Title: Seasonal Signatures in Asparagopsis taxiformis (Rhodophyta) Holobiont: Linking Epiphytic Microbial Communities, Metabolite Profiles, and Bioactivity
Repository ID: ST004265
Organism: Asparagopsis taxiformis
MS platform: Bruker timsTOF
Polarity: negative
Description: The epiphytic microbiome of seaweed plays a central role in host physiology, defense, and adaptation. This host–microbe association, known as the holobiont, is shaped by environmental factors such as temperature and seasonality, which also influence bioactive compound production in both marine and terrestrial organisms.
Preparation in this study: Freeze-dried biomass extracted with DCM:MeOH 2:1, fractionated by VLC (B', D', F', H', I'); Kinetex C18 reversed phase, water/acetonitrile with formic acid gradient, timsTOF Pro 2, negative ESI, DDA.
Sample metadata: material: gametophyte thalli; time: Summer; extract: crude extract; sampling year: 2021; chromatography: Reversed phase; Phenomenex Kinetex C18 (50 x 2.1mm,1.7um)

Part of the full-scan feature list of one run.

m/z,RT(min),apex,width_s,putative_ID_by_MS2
529.429,10.61,3.1e4,8,
583.475,10.61,1.4e4,6,
645.476,10.65,5.3e4,9,
720.294,10.65,1.7e4,11,
564.462,10.65,1.2e4,9,
734.307,10.65,1.2e4,11,
617.481,10.68,9.0e4,103,
671.491,10.68,3.4e4,9,
626.951,10.68,1.6e4,8,
668.317,10.68,1.1e4,17,
688.580,10.71,3.3e5,105,
112.985,10.71,4.8e4,13,
786.670,10.71,1.9e4,83,
695.426,10.71,1.7e4,9,
648.309,10.71,1.0e4,15,
743.530,10.74,3.4e4,9,
732.292,10.74,1.2e4,9,
433.227,10.74,1.0e4,8,
769.545,10.77,2.1e5,15,
654.301,10.77,1.5e5,8,
449.294,10.77,7.1e4,118,
162.982,10.77,4.7e4,8,
326.270,10.77,2.1e4,11,
534.302,10.77,1.3e4,9,
585.490,10.77,1.2e4,8,
713.436,10.80,6.9e4,8,
614.454,10.80,3.5e4,8,
588.341,10.80,2.2e4,66,
578.477,10.80,2.1e4,8,
624.483,10.80,1.0e4,6,
473.384,10.83,5.6e5,83,
533.405,10.83,4.0e5,70,
305.197,10.83,7.4e4,108,
336.327,10.83,4.5e4,8,
659.491,10.83,3.5e4,13,
643.574,10.83,1.8e4,62,
396.347,10.83,1.5e4,8,
443.242,10.83,1.4e4,74,
747.516,10.87,1.8e5,9,PG 34:1; C40H77O10P [M-H]-
721.500,10.87,7.5e4,9,PG 32:0; C38H75O10P [M-H]-
543.444,10.87,1.5e4,8,
773.532,10.90,1.3e5,9,PG 36:2; C42H79O10P [M-H]-
547.421,10.90,1.8e4,110,
935.405,10.90,1.4e4,8,
549.382,10.90,1.2e4,113,
852.539,10.90,1.1e4,8,
484.305,10.93,7.7e4,8,
462.358,10.93,5.7e4,8,
593.373,10.93,4.0e4,70,
785.668,10.93,3.1e4,83,
687.577,10.96,6.6e5,105,
701.593,10.96,4.6e5,60,
509.361,10.96,2.9e5,67,
689.579,10.96,1.3e5,105,
641.572,10.96,1.0e5,62,
533.351,10.96,9.1e4,70,
587.338,10.96,4.9e4,66,
551.362,10.96,3.5e4,80,
802.522,10.96,3.4e4,9,
187.877,10.96,1.6e4,46,
411.384,10.96,1.2e4,9,
239.077,10.99,3.9e4,112,
380.714,10.99,3.9e4,46,
589.336,10.99,2.5e4,66,
282.280,10.99,2.3e4,9,
611.328,10.99,1.7e4,68,
365.164,10.99,1.6e4,165,
686.307,11.02,2.3e5,9,
700.323,11.02,1.4e5,9,
552.463,11.02,3.5e4,11,
915.597,11.02,2.5e4,8,
493.389,11.02,1.6e4,8,
516.287,11.02,1.2e4,9,
831.524,11.02,1.1e4,19,
755.495,11.02,1.0e4,6,
677.548,11.05,3.1e5,54,
311.295,11.05,1.4e5,9,
676.279,11.05,3.9e4,9,
653.458,11.05,1.7e4,56,
685.506,11.05,1.1e4,7,
709.407,11.09,1.1e4,7,
781.509,11.12,1.8e4,9,
735.518,11.12,1.6e4,10,
767.492,11.12,1.2e4,10,
715.608,11.12,1.1e4,88,
337.311,11.15,5.2e4,10,
761.532,11.15,1.1e4,8,
434.308,11.17,7.1e4,8,
588.403,11.20,1.4e4,13,
473.295,11.25,2.2e4,8,
497.339,11.25,1.2e4,7,
483.347,11.28,6.1e4,8,
460.342,11.28,4.4e4,7,
185.061,11.28,1.8e4,8,
591.462,11.28,1.1e4,18,
690.282,11.31,1.9e5,11,
676.268,11.31,1.0e5,10,
284.259,11.31,4.6e4,11,
666.238,11.31,2.1e4,10,
423.027,11.34,1.2e4,11,
282.280,11.39,2.2e4,12,
680.317,11.39,1.8e4,12,
686.307,11.41,3.5e5,12,
700.323,11.41,1.6e5,13,
516.287,11.41,1.4e4,12,
640.301,11.41,1.2e4,10,
666.301,11.41,1.2e4,12,
497.339,11.44,4.1e4,9,
483.324,11.44,2.3e4,6,
695.426,11.51,1.4e4,14,
566.478,11.59,1.1e4,11,
331.284,11.67,1.2e4,12,
122.969,11.70,8.6e4,15,
318.885,11.72,2.4e4,19,
382.842,11.72,1.1e4,17,
298.878,11.78,1.1e4,19,
178.945,11.81,1.6e4,20,
238.912,11.83,2.7e4,15,
236.916,11.85,4.7e4,10,
228.932,12.22,1.9e4,45,
294.904,12.22,1.6e4,38,
206.950,12.25,1.4e4,47,
144.975,12.25,1.2e4,41,
334.896,12.27,2.3e4,36,
400.868,12.29,2.3e4,29,
312.914,12.29,1.2e4,38,
116.928,12.31,4.3e4,68,
188.939,12.31,2.5e4,47,
100.986,12.31,1.0e4,45,
194.906,12.53,1.7e4,92,
239.078,13.72,5.1e4,9,
261.059,13.72,1.1e4,9,
293.176,13.77,5.5e4,7,C17H25O4-
236.105,13.77,1.6e4,6,
235.121,13.94,1.1e4,5,
339.199,14.17,1.0e4,6,
365.163,14.35,2.1e4,20,
419.150,14.35,1.4e4,9,
389.308,14.40,2.0e4,36,
407.265,14.42,3.0e4,41,
519.389,14.42,1.1e4,22,
305.197,14.43,3.3e4,38,
473.384,14.43,2.6e4,32,
329.288,14.43,2.2e4,41,
533.405,14.47,1.3e4,35,
509.361,14.54,2.0e4,32,
677.548,14.55,1.3e4,34,
443.241,14.62,2.1e4,35,
205.160,14.64,4.1e4,8,
236.916,14.68,1.1e4,20,
227.201,14.75,2.7e4,6,
